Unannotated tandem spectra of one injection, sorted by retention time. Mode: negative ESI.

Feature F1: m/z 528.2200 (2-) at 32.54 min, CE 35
464.067 0.121;
479.410 1.000;
519.446 0.074;
830.451 0.077;
848.454 0.034;
910.409 0.089;
941.622 0.031;
959.430 0.845;
960.530 0.318;
977.559 0.818;
978.561 0.303

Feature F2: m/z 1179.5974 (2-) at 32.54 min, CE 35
913.614 0.031;
986.885 0.044;
993.443 0.049;
995.898 0.045;
1008.795 0.275;
1017.778 0.404;
1023.538 0.030;
1028.642 0.061;
1029.753 0.150;
1038.529 0.066;
1039.218 0.059;
1041.476 0.037;
1049.865 0.075;
1050.790 0.153;
1058.767 0.134;
1059.902 0.073;
1067.781 0.079;
1071.800 0.276;
1080.788 1.000;
1089.817 0.894;
1148.721 0.071;
1161.677 0.031

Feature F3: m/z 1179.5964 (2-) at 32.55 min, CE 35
986.562 0.041;
993.539 0.057;
1008.503 0.230;
1017.511 0.333;
1023.648 0.036;
1029.673 0.092;
1038.638 0.139;
1041.512 0.040;
1049.584 0.064;
1050.582 0.144;
1058.544 0.129;
1059.645 0.072;
1071.570 0.230;
1080.524 1.000;
1089.603 0.779;
1107.526 0.045;
1148.587 0.085;
1149.689 0.037;
1157.624 0.063;
1161.746 0.048

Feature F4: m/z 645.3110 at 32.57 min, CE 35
472.376 0.037;
601.323 1.000

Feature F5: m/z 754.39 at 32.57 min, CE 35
639.516 0.093;
719.409 1.000;
736.440 0.817;
737.494 0.055

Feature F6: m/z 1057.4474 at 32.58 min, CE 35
655.402 0.092;
656.473 0.041;
742.482 0.082;
743.411 0.073;
801.657 0.034;
830.469 0.496;
831.478 0.418;
929.565 0.090;
930.651 0.087;
941.487 0.041;
942.487 0.104;
943.508 0.064;
959.485 1.000;
960.565 0.946;
1040.382 0.042

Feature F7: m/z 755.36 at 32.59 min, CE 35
527.349 0.035;
554.399 0.033;
571.382 0.198;
636.451 0.149;
639.468 0.079;
640.528 0.036;
654.415 0.090;
693.440 0.045;
694.476 0.073;
711.437 0.134;
719.432 1.000;
720.551 0.444;
736.426 0.881;
737.426 0.515;
738.407 0.130

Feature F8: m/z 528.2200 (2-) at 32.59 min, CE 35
463.632 0.045;
464.368 0.055;
479.387 1.000;
519.497 0.103;
830.581 0.125;
848.498 0.036;
910.441 0.067;
959.411 0.871;
960.528 0.373;
977.496 0.799;
978.482 0.241

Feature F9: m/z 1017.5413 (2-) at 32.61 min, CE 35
781.522 0.157;
782.633 0.038;
907.094 0.038;
949.524 0.059;
955.790 0.065;
960.333 0.048;
964.854 0.086;
975.468 0.032;
977.768 0.250;
986.797 1.000;
987.646 0.037;
993.524 0.212;
994.536 0.089;
995.750 0.227;
999.495 0.110;
1000.271 0.214;
1023.510 0.058

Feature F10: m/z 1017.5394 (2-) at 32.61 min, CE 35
781.639 0.143;
878.558 0.037;
931.506 0.041;
949.461 0.062;
955.712 0.098;
964.654 0.103;
975.390 0.038;
977.604 0.250;
986.662 1.000;
993.507 0.305;
995.586 0.254;
999.673 0.336;
1023.537 0.080

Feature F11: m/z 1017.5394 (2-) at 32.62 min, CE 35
781.493 0.125;
782.660 0.083;
878.374 0.047;
949.548 0.062;
950.546 0.048;
955.940 0.070;
964.879 0.092;
977.821 0.225;
978.618 0.089;
986.920 1.000;
987.638 0.236;
993.472 0.219;
994.530 0.112;
995.575 0.133;
996.335 0.195;
999.827 0.272;
1000.784 0.123;
1008.590 0.082;
1023.550 0.070;
1024.558 0.045;
1954.728 0.104;
1984.089 0.067

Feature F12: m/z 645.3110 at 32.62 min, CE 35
472.310 0.037;
601.347 1.000

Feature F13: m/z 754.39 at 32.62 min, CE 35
639.466 0.093;
719.431 1.000;
736.437 0.765;
737.406 0.046

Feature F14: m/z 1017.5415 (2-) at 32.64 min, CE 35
781.530 0.174;
782.487 0.047;
790.501 0.030;
878.500 0.042;
931.468 0.044;
938.360 0.032;
949.519 0.060;
955.550 0.048;
960.296 0.057;
964.747 0.110;
975.539 0.038;
977.775 0.301;
986.793 1.000;
993.482 0.269;
994.503 0.080;
995.808 0.311;
999.455 0.136;
1000.075 0.232;
1023.515 0.072

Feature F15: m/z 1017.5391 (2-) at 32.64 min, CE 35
781.624 0.195;
790.496 0.033;
834.565 0.034;
878.557 0.056;
931.515 0.037;
938.065 0.033;
949.472 0.078;
955.581 0.060;
960.076 0.046;
964.565 0.094;
975.555 0.038;
977.592 0.239;
986.640 1.000;
993.469 0.318;
995.614 0.250;
999.678 0.293;
1023.570 0.089

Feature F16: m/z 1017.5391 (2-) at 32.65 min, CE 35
781.615 0.151;
782.617 0.094;
878.482 0.035;
938.482 0.050;
949.489 0.072;
950.516 0.045;
955.808 0.061;
961.082 0.038;
965.218 0.070;
977.882 0.253;
978.648 0.082;
986.327 0.083;
986.967 1.000;
987.646 0.276;
993.524 0.232;
994.514 0.144;
995.912 0.320;
996.684 0.059;
999.906 0.362;
1000.671 0.153;
1008.726 0.094;
1024.540 0.035

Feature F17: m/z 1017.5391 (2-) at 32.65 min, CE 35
781.580 0.096;
782.561 0.087;
938.721 0.031;
949.504 0.034;
950.500 0.040;
956.281 0.066;
960.779 0.043;
965.008 0.045;
965.695 0.042;
978.051 0.203;
978.750 0.124;
987.287 1.000;
988.127 0.121;
993.521 0.156;
994.551 0.153;
995.987 0.218;
996.753 0.095;
1000.258 0.301;
1001.173 0.079;
1009.163 0.106;
1024.604 0.045

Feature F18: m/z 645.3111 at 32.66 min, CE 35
601.332 1.000

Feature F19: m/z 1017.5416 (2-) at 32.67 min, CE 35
781.558 0.184;
782.614 0.041;
878.484 0.040;
913.557 0.030;
931.610 0.036;
949.490 0.076;
955.814 0.060;
964.839 0.101;
975.620 0.036;
977.811 0.280;
986.795 1.000;
993.533 0.284;
994.524 0.088;
995.792 0.250;
999.824 0.306;
1000.696 0.037;
1008.705 0.048;
1023.606 0.064;
1928.776 0.047

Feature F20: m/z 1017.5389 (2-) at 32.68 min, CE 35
781.549 0.177;
790.535 0.038;
878.498 0.042;
931.520 0.045;
949.512 0.070;
955.589 0.058;
960.088 0.039;
964.642 0.108;
975.483 0.038;
977.660 0.252;
986.647 1.000;
993.498 0.291;
995.595 0.237;
999.713 0.340;
1023.524 0.093

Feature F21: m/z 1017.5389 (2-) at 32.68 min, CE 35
781.518 0.133;
782.568 0.060;
938.338 0.035;
949.563 0.049;
956.208 0.051;
960.411 0.046;
964.888 0.083;
977.806 0.220;
978.647 0.063;
986.863 1.000;
987.618 0.181;
993.512 0.221;
994.509 0.108;
995.855 0.292;
996.733 0.059;
999.939 0.314;
1000.604 0.077;
1008.641 0.091;
1023.525 0.047;
1024.542 0.035

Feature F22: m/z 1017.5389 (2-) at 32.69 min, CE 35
781.555 0.096;
782.588 0.087;
938.793 0.043;
949.509 0.041;
956.320 0.058;
960.793 0.038;
965.014 0.038;
965.759 0.049;
977.987 0.116;
978.625 0.138;
979.321 0.037;
987.313 1.000;
988.144 0.133;
993.537 0.120;
994.519 0.151;
995.533 0.070;
996.168 0.146;
996.796 0.117;
1000.018 0.163;
1000.873 0.265;
1009.179 0.093;
1024.566 0.048

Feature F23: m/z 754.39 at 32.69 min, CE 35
639.526 0.081;
719.455 1.000;
736.415 0.718;
737.388 0.043

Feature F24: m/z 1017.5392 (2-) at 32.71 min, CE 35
781.546 0.095;
782.563 0.075;
783.589 0.033;
938.761 0.031;
949.468 0.041;
950.505 0.037;
956.238 0.063;
960.763 0.038;
965.335 0.079;
978.252 0.274;
979.180 0.047;
987.280 1.000;
988.149 0.130;
993.495 0.151;
994.561 0.154;
996.016 0.237;
996.768 0.131;
1000.313 0.344;
1001.266 0.068;
1009.107 0.109;
1024.580 0.033;
1955.573 0.035

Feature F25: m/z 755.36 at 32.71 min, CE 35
452.346 0.046;
470.255 0.030;
510.421 0.042;
527.424 0.063;
539.448 0.032;
554.423 0.055;
571.485 0.327;
636.379 0.227;
639.469 0.092;
640.468 0.037;
654.452 0.136;
693.460 0.096;
694.502 0.135;
711.414 0.243;
719.430 1.000;
720.436 0.552;
736.454 0.881;
737.403 0.583;
738.451 0.213

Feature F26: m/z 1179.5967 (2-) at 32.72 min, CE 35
986.584 0.053;
993.628 0.055;
1008.636 0.237;
1017.557 0.316;
1019.617 0.038;
1023.516 0.039;
1028.535 0.047;
1029.597 0.127;
1038.533 0.127;
1049.629 0.047;
1050.588 0.140;
1058.657 0.099;
1059.638 0.066;
1071.613 0.217;
1080.513 1.000;
1081.270 0.034;
1089.551 0.766;
1107.572 0.035;
1148.542 0.071;
1157.656 0.039;
1161.668 0.031

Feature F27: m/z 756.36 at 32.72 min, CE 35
510.325 0.052;
527.390 0.066;
540.475 0.049;
554.380 0.076;
571.398 0.508;
572.383 0.219;
624.490 0.074;
636.431 0.312;
637.398 0.180;
640.510 0.077;
654.436 0.165;
655.405 0.109;
693.446 0.104;
694.450 0.211;
695.412 0.097;
711.436 0.383;
712.485 0.214;
720.427 0.861;
721.526 0.348;
737.423 1.000;
738.445 0.706;
739.473 0.209

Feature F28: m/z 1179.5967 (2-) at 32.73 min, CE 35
1008.797 0.235;
1009.724 0.056;
1017.596 0.220;
1018.259 0.167;
1023.478 0.051;
1029.611 0.070;
1030.290 0.088;
1038.460 0.072;
1049.695 0.066;
1050.692 0.191;
1051.699 0.049;
1058.741 0.104;
1059.839 0.090;
1071.517 0.061;
1072.189 0.204;
1080.816 1.000;
1081.671 0.146;
1089.877 0.803;
1090.759 0.071;
1148.868 0.081;
1149.721 0.046;
1157.906 0.079

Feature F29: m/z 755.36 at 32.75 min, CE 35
452.394 0.045;
510.383 0.042;
527.368 0.089;
539.441 0.065;
554.372 0.058;
571.474 0.410;
636.382 0.302;
639.538 0.098;
640.570 0.040;
654.483 0.149;
693.466 0.117;
694.388 0.139;
711.457 0.325;
719.448 1.000;
720.414 0.596;
736.436 0.989;
737.442 0.731;
738.387 0.228

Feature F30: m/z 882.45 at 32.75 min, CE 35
639.482 0.048;
719.546 0.084;
847.444 0.118;
864.452 1.000;
865.537 0.467

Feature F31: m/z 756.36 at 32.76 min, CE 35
510.339 0.071;
527.397 0.103;
539.460 0.067;
554.384 0.078;
571.381 0.668;
572.378 0.185;
636.417 0.364;
637.341 0.173;
640.552 0.056;
654.405 0.217;
655.523 0.101;
693.408 0.115;
694.434 0.211;
695.388 0.096;
711.388 0.396;
712.497 0.205;
719.825 0.072;
720.479 0.767;
721.418 0.247;
737.413 1.000;
738.381 0.633;
739.372 0.182

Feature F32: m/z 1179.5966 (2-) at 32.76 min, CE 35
986.912 0.050;
993.444 0.048;
1008.788 0.264;
1017.838 0.310;
1018.589 0.076;
1029.774 0.128;
1038.944 0.107;
1049.897 0.075;
1050.822 0.156;
1058.723 0.088;
1059.488 0.120;
1060.292 0.060;
1067.961 0.042;
1071.541 0.134;
1072.231 0.133;
1080.881 1.000;
1081.698 0.128;
1089.597 0.498;
1090.226 0.546;
1148.674 0.068;
1149.483 0.066;
1157.885 0.060

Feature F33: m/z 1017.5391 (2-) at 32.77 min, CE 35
781.590 0.047;
782.590 0.058;
783.562 0.085;
784.619 0.053;
939.797 0.035;
957.394 0.083;
961.476 0.035;
966.344 0.113;
979.317 0.383;
980.048 0.068;
987.999 0.468;
988.689 1.000;
993.426 0.076;
994.588 0.142;
995.522 0.116;
996.843 0.211;
997.642 0.278;
1001.365 0.459;
1002.213 0.106;
1010.397 0.064;
1025.537 0.039;
1026.476 0.042

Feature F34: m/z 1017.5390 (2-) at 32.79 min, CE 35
781.653 0.088;
782.567 0.124;
783.593 0.079;
939.170 0.069;
950.558 0.053;
956.827 0.124;
961.221 0.065;
965.546 0.067;
966.284 0.088;
977.929 0.063;
978.561 0.209;
979.269 0.259;
987.553 1.000;
988.197 0.906;
993.623 0.146;
994.532 0.200;
995.460 0.176;
996.763 0.532;
1000.775 0.527;
1001.660 0.145;
1009.656 0.214;
1025.689 0.055

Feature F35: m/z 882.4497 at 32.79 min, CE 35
639.552 0.047;
719.486 0.103;
846.636 0.040;
847.487 0.140;
864.452 1.000;
865.453 0.494

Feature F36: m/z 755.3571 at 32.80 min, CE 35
452.386 0.066;
470.315 0.070;
510.363 0.088;
527.356 0.114;
554.316 0.089;
571.383 0.643;
572.346 0.281;
636.387 0.381;
637.450 0.279;
640.451 0.086;
654.475 0.234;
655.454 0.138;
693.395 0.108;
694.397 0.278;
695.496 0.145;
711.401 0.370;
712.410 0.310;
720.408 0.839;
721.430 0.380;
737.431 1.000;
738.401 0.747;
739.457 0.239

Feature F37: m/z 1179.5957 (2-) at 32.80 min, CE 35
993.485 0.053;
1008.810 0.276;
1009.693 0.051;
1017.816 0.365;
1019.846 0.044;
1029.100 0.081;
1030.071 0.145;
1038.844 0.105;
1049.911 0.079;
1050.877 0.131;
1058.943 0.131;
1059.839 0.129;
1071.882 0.318;
1072.789 0.046;
1080.545 0.542;
1081.240 0.674;
1089.861 1.000;
1090.629 0.098;
1148.674 0.052;
1149.341 0.068;
1157.889 0.054;
1162.024 0.048

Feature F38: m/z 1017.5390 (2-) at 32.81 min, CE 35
781.524 0.036;
782.488 0.057;
783.623 0.086;
784.629 0.044;
939.885 0.034;
950.557 0.032;
957.589 0.058;
966.378 0.111;
978.913 0.062;
979.674 0.274;
988.000 0.277;
988.660 1.000;
993.846 0.047;
994.692 0.116;
995.551 0.088;
996.788 0.149;
997.754 0.307;
1001.434 0.324;
1002.168 0.161;
1010.169 0.108;
1025.560 0.036;
1999.668 0.066

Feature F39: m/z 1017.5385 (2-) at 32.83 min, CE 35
781.539 0.061;
782.522 0.117;
783.538 0.084;
939.333 0.037;
950.511 0.052;
957.140 0.057;
961.136 0.037;
965.891 0.091;
975.361 0.057;
978.906 0.354;
979.537 0.046;
987.552 0.530;
988.232 1.000;
993.609 0.109;
994.579 0.175;
995.585 0.116;
996.808 0.449;
997.754 0.051;
1000.899 0.427;
1001.552 0.137;
1009.550 0.102;
1025.572 0.038

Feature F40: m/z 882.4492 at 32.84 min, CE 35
639.528 0.035;
719.402 0.077;
846.634 0.032;
847.552 0.132;
864.468 1.000;
865.458 0.493

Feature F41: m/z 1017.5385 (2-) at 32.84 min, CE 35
781.547 0.070;
782.578 0.094;
783.578 0.104;
784.619 0.058;
939.766 0.064;
957.582 0.068;
961.498 0.060;
965.998 0.069;
966.737 0.071;
979.015 0.254;
979.697 0.224;
988.054 1.000;
988.696 0.895;
993.542 0.095;
994.506 0.201;
995.521 0.152;
996.934 0.388;
997.716 0.207;
1001.325 0.625;
1002.232 0.085;
1010.088 0.203;
1026.596 0.050

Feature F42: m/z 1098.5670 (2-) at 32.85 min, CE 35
986.514 0.037;
995.796 0.041;
1008.753 0.523;
1017.749 1.000;
1029.560 0.047;
1038.382 0.037;
1039.177 0.042;
1044.678 0.244;
1053.733 0.299;
1080.719 0.095;
1990.253 0.553;
1999.615 0.074

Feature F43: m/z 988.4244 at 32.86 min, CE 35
630.378 0.058;
684.276 0.031;
711.425 0.041;
728.401 0.091;
909.517 0.036;
926.489 0.106;
927.439 0.096;
943.563 0.081;
944.432 0.086;
952.570 0.144;
953.543 0.234;
965.477 0.038;
970.397 0.791;
971.399 1.000

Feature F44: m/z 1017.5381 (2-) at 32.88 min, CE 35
781.492 0.107;
782.595 0.125;
783.575 0.067;
880.593 0.042;
939.026 0.041;
950.506 0.052;
956.748 0.080;
961.296 0.087;
965.827 0.130;
978.511 0.190;
979.233 0.226;
987.590 0.815;
988.207 1.000;
993.459 0.143;
994.469 0.217;
995.571 0.156;
996.811 0.483;
997.766 0.044;
1000.854 0.480;
1001.645 0.159;
1009.518 0.145;
1025.583 0.044

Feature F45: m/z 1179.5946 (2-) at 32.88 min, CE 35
993.596 0.060;
1008.792 0.315;
1017.544 0.245;
1018.168 0.168;
1019.916 0.040;
1023.564 0.039;
1029.742 0.134;
1038.533 0.060;
1039.224 0.032;
1041.352 0.034;
1049.998 0.057;
1050.890 0.180;
1058.562 0.039;
1059.444 0.120;
1067.572 0.033;
1071.785 0.274;
1080.784 1.000;
1089.799 0.886;
1148.732 0.073;
1158.193 0.038;
1161.868 0.036

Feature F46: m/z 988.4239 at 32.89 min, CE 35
630.308 0.049;
710.286 0.040;
728.342 0.125;
908.429 0.040;
925.784 0.064;
926.564 0.119;
927.439 0.078;
943.478 0.137;
944.456 0.142;
951.767 0.031;
952.541 0.173;
953.548 0.243;
965.611 0.047;
970.414 0.889;
971.448 1.000

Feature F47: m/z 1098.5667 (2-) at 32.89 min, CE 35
986.613 0.047;
995.733 0.057;
1008.743 0.653;
1017.583 1.000;
1018.206 0.281;
1022.503 0.035;
1023.513 0.032;
1029.737 0.062;
1038.750 0.131;
1044.715 0.348;
1053.735 0.383;
1059.529 0.046;
1067.781 0.049;
1080.738 0.114

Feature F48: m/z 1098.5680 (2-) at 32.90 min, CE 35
986.724 0.055;
999.526 0.030;
1008.496 0.640;
1017.557 1.000;
1029.683 0.062;
1038.549 0.060;
1044.586 0.208;
1053.556 0.379;
1059.463 0.056;
1065.653 0.042;
1068.561 0.050;
1076.625 0.070;
1080.368 0.075

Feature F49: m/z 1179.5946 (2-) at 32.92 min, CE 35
993.541 0.043;
1008.070 0.052;
1008.899 0.196;
1017.776 0.370;
1029.427 0.085;
1030.059 0.051;
1038.879 0.121;
1041.007 0.042;
1049.645 0.048;
1050.749 0.191;
1058.906 0.105;
1059.893 0.098;
1067.792 0.082;
1071.795 0.242;
1080.800 1.000;
1089.843 0.732;
1107.584 0.031;
1148.655 0.042;
1149.619 0.035;
1161.805 0.039

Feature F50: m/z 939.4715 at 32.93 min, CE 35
749.471 0.036;
877.511 0.063;
895.487 1.000

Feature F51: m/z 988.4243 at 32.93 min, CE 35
525.446 0.038;
569.464 0.113;
586.410 0.035;
630.321 0.050;
698.509 0.060;
710.200 0.041;
711.362 0.032;
728.435 0.090;
899.653 0.039;
908.018 0.035;
909.407 0.034;
925.463 0.137;
926.471 0.167;
927.416 0.097;
943.515 0.578;
944.559 0.354;
952.384 0.204;
953.500 0.292;
965.542 0.040;
969.623 0.116;
970.453 0.804;
971.452 1.000

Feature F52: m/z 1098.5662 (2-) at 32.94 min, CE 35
986.585 0.042;
1008.753 0.565;
1017.809 1.000;
1022.950 0.031;
1029.593 0.041;
1038.662 0.091;
1044.750 0.226;
1053.531 0.170;
1054.178 0.108;
1059.792 0.046;
1068.862 0.034;
1080.571 0.052

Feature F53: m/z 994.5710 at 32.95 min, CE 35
509.499 0.370;
539.520 0.058;
606.416 0.042;
623.498 0.184;
652.589 0.042;
738.492 0.054;
747.380 0.031;
765.552 1.000;
862.524 0.755;
879.647 0.704;
950.610 0.040;
976.545 0.580;
977.560 0.623

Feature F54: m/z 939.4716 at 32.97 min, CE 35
749.358 0.041;
877.424 0.056;
895.497 1.000

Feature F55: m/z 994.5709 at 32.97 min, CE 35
509.436 0.375;
539.469 0.071;
606.397 0.035;
623.537 0.209;
652.682 0.037;
738.501 0.059;
747.519 0.048;
765.535 1.000;
861.975 0.126;
862.602 0.598;
879.569 0.685;
950.515 0.036;
976.490 0.500;
977.551 0.582

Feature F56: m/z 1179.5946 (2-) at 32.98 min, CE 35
993.495 0.054;
1007.722 0.039;
1008.875 0.219;
1017.801 0.323;
1019.862 0.032;
1028.830 0.044;
1029.581 0.080;
1030.196 0.035;
1038.814 0.103;
1040.861 0.047;
1049.908 0.056;
1050.895 0.144;
1058.852 0.148;
1059.854 0.106;
1068.127 0.055;
1071.614 0.144;
1072.243 0.132;
1080.777 1.000;
1089.571 0.557;
1090.200 0.312;
1148.868 0.075;
1157.823 0.087

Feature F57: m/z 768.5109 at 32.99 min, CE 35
352.357 0.103;
370.397 0.385;
526.385 0.034;
527.391 0.090;
622.566 0.038;
640.614 0.112;
726.548 0.399;
733.617 0.054;
750.549 0.443;
751.569 1.000;
752.712 0.037

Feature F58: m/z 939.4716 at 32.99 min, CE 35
363.262 0.030;
581.470 0.031;
749.390 0.056;
750.536 0.036;
877.512 0.071;
878.475 0.056;
895.504 1.000;
896.489 0.752

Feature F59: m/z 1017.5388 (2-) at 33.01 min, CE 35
781.518 0.169;
782.550 0.040;
878.549 0.034;
931.572 0.034;
949.571 0.075;
955.492 0.056;
956.164 0.030;
960.538 0.062;
964.549 0.038;
965.176 0.058;
975.521 0.038;
977.883 0.238;
986.821 1.000;
993.501 0.227;
994.556 0.065;
995.805 0.304;
999.537 0.127;
1000.156 0.217;
1008.742 0.042;
1023.548 0.071

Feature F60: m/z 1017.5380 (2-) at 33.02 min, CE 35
781.547 0.202;
878.494 0.054;
913.590 0.032;
929.292 0.030;
949.567 0.087;
955.627 0.060;
964.488 0.087;
975.443 0.053;
977.539 0.278;
986.598 1.000;
987.210 0.068;
993.476 0.331;
995.579 0.255;
999.509 0.250;
1000.202 0.100;
1023.558 0.096

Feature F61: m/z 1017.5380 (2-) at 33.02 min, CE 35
781.607 0.128;
782.555 0.057;
931.472 0.039;
938.451 0.036;
949.568 0.049;
950.505 0.041;
955.788 0.057;
960.339 0.071;
964.846 0.071;
977.932 0.236;
978.708 0.070;
986.920 1.000;
987.631 0.233;
993.460 0.216;
994.530 0.152;
995.868 0.244;
996.715 0.074;
999.912 0.266;
1000.607 0.140;
1008.589 0.037;
1023.542 0.044;
1024.564 0.037

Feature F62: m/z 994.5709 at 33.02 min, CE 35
509.527 0.410;
539.431 0.088;
606.498 0.037;
623.552 0.209;
652.520 0.041;
738.512 0.048;
747.546 0.049;
765.563 1.000;
861.993 0.138;
862.656 0.567;
879.578 0.658;
976.552 0.533;
977.558 0.604

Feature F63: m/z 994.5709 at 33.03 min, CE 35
509.472 0.372;
510.510 0.114;
539.467 0.068;
606.494 0.044;
623.464 0.205;
624.459 0.047;
652.516 0.035;
738.503 0.063;
747.541 0.051;
765.564 1.000;
766.577 0.381;
862.518 0.788;
863.612 0.260;
879.564 0.633;
880.634 0.286;
976.538 0.518;
977.547 0.806;
978.627 0.296

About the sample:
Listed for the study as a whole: food metagenome, blank sample
Acquired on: LTQ-FT (Thermo Fisher Scientific)
This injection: organism: food metagenome; food: Yogurt
Project: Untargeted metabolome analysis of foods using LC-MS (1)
